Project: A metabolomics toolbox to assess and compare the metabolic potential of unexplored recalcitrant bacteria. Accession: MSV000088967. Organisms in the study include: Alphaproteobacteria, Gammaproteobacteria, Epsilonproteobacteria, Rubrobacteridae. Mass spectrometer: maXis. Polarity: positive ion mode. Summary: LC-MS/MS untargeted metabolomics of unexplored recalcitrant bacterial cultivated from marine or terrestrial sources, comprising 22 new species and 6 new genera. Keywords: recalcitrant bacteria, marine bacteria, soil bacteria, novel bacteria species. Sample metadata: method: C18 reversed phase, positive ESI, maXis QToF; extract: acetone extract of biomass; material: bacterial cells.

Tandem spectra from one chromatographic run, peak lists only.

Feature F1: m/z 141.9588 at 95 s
140.069 312
99.080 753
84.080 999
83.050 310
58.065 438

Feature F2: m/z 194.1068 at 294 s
173.049 75
155.038 90
154.076 57
145.070 694
137.066 24
137.027 27
136.065 999
127.059 318
125.054 35
118.054 131
116.049 45
115.007 138
105.040 38
98.039 21
96.996 146
96.033 41
82.018 28
79.054 23
78.023 29
64.007 26
59.049 29
56.965 27
55.002 20

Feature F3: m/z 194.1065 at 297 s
173.049 76
155.038 89
154.075 76
147.065 12
146.071 11
145.070 647
138.061 18
137.066 19
137.027 23
136.065 999
127.059 348
125.054 44
118.054 151
116.049 61
115.007 98
107.044 27
105.039 22
98.038 11
96.996 92
96.033 33
87.028 29
78.022 23
73.013 10
59.049 43
56.965 27

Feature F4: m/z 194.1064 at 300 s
173.049 80
155.038 105
154.076 63
147.067 15
146.072 15
145.070 659
138.061 29
137.066 23
137.027 21
136.065 999
133.017 11
127.060 419
125.055 48
118.054 168
116.049 63
115.007 110
107.044 33
105.039 26
98.039 16
96.996 107
96.034 37
87.028 25
82.018 15
78.023 21
73.012 13
64.007 13
59.049 47
56.965 31

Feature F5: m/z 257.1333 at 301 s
218.104 34
217.102 188
199.091 173
177.070 123
159.060 146
141.049 213
140.077 101
139.073 999
117.049 67
99.039 143

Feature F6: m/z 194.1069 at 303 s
173.049 74
155.038 84
154.075 67
147.066 13
146.071 16
145.070 649
138.061 22
137.067 24
137.027 27
136.065 999
133.017 14
127.059 419
125.054 45
118.054 181
116.049 64
115.006 101
107.043 26
105.038 30
98.038 12
96.996 94
96.033 29
87.028 26
82.018 13
78.022 24
73.012 12
64.007 13
59.049 49
56.965 28

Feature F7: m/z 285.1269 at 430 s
285.128 110
118.040 57
117.037 621
98.079 55
97.076 999

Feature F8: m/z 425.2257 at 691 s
425.225 999

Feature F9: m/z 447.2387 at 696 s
447.238 999
215.128 43

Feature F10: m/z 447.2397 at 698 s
447.239 999
215.127 36

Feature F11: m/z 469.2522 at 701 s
469.251 999
215.128 44

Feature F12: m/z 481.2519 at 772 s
481.251 999

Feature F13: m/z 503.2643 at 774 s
503.264 999
215.127 57

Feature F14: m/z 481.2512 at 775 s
481.252 999
215.128 171
201.112 205
121.076 44
99.045 44

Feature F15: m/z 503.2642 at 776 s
503.264 999
215.128 53
201.112 60

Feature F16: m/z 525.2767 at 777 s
525.277 999
215.128 36

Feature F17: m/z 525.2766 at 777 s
525.276 999
215.127 36

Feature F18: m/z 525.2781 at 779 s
525.277 999
431.276 93
215.128 107
201.112 130
121.075 42

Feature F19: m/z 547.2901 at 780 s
547.290 999
215.127 49
201.113 31

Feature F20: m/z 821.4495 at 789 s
821.449 999

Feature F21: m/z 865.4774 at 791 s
865.477 999

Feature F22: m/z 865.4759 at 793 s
865.476 999

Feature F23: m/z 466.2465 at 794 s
466.247 999
215.127 60

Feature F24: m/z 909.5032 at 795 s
909.502 999

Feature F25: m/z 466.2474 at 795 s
466.246 999
215.128 198
197.118 46
121.076 54

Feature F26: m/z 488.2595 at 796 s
488.259 999
215.128 78

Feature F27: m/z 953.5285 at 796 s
953.528 999

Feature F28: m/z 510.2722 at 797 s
510.272 999
215.128 85

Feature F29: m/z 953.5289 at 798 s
953.528 999

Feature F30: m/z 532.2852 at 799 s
532.286 999
215.127 71

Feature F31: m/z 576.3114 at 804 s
576.311 999
215.128 159
121.076 31

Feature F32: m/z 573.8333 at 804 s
216.130 134
215.128 999
199.132 139
197.118 160

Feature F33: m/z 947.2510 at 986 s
487.125 50
486.126 293
485.121 999
149.060 132

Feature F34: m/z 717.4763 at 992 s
717.476 999

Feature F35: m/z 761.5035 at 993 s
761.502 999

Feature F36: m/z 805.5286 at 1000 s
805.529 999
307.265 25

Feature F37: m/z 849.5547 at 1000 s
849.556 999
307.264 29

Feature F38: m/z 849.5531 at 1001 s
849.555 999
307.263 28

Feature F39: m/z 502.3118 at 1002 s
502.311 999
307.263 48

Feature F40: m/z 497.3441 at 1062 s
497.344 999
226.952 104
158.963 57
90.976 45

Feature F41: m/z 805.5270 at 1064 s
805.528 999

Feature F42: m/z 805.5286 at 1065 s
805.527 999

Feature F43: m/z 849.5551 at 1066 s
849.553 999

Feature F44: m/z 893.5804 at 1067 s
893.580 999

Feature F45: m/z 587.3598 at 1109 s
587.859 564
587.408 104
587.359 999
586.904 143

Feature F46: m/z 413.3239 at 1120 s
413.324 999
395.368 152
159.117 45
133.103 40
109.100 44
105.070 53
95.085 49
81.069 45

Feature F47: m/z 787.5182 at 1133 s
787.517 999
226.952 46
90.977 46

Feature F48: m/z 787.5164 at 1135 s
787.516 999
226.951 14

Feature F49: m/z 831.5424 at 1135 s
831.543 999

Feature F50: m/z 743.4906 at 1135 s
743.491 999
604.537 22
603.534 42
226.951 13

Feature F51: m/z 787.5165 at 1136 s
787.516 999
226.951 9
90.977 6
